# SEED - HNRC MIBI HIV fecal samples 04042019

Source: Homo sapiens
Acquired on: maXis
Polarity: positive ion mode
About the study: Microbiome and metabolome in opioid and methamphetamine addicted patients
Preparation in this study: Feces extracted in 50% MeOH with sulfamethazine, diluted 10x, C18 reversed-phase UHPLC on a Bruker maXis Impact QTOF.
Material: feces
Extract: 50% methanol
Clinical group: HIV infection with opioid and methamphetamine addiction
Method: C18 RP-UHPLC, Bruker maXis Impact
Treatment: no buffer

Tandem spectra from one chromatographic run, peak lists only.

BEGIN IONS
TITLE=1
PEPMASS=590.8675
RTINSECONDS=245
344.172 100
343.165 70
468.249 22
469.256 18
345.176 14
133.085 4
89.059 4
470.261 3
466.234 3
467.240 3
177.111 2
END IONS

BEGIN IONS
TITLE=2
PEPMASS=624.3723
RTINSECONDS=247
622.029 100
540.006 12
477.989 4
558.017 4
393.972 3
133.085 3
455.987 2
475.991 2
END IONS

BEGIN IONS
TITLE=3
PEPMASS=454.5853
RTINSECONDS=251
177.115 100
166.092 89
133.085 88
144.079 85
233.072 82
452.912 72
89.061 49
321.125 44
277.104 41
131.071 39
136.078 38
178.119 36
99.987 34
347.135 33
86.098 33
437.237 32
END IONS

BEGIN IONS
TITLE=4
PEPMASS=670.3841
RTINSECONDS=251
670.383 100
166.090 6
89.061 5
133.087 4
173.130 4
622.031 3
120.081 3
177.114 3
144.078 2
667.864 2
188.105 1
667.377 1
136.078 1
623.045 1
201.132 1
129.102 1
309.204 1
210.120 1
272.165 1
102.056 1
375.202 1
122.062 1
131.072 1
340.210 1
86.097 1
134.092 1
186.125 1
523.276 1
END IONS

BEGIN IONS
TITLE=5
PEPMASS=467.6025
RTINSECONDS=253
133.085 100
177.113 84
345.143 63
110.070 43
89.061 29
249.098 26
261.134 25
271.150 25
129.102 23
161.061 22
END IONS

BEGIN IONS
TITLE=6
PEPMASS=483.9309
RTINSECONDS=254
483.931 100
481.925 29
177.110 16
133.085 11
129.101 10
89.059 10
482.256 10
481.260 7
189.045 7
166.091 7
207.054 7
221.143 5
331.169 5
364.226 5
283.181 4
218.100 4
435.221 4
END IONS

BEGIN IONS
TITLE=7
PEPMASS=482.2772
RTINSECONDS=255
177.111 100
133.083 92
359.162 72
166.089 67
86.096 63
89.058 58
144.077 48
129.098 48
132.103 44
189.037 39
180.103 35
84.080 35
395.177 34
END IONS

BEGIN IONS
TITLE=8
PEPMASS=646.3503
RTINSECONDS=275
646.351 100
644.009 5
120.082 3
129.104 2
613.306 2
END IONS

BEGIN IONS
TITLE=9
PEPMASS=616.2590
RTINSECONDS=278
180.101 100
540.004 25
477.990 18
181.106 14
558.019 13
455.987 9
305.184 8
413.978 7
120.078 7
475.989 6
393.976 5
351.959 5
331.947 5
306.185 4
168.007 4
269.942 4
415.977 4
333.947 3
END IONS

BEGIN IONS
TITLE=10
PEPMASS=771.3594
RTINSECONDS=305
771.357 100
87.045 2
END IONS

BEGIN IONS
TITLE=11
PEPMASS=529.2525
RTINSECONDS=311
529.252 100
469.777 24
469.277 22
470.285 10
526.241 8
527.249 7
526.752 6
456.739 6
303.025 6
324.890 5
END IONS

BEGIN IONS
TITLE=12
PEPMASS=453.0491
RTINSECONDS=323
353.115 100
354.119 32
433.039 11
435.040 11
210.067 5
355.122 4
339.097 4
434.043 3
436.042 3
END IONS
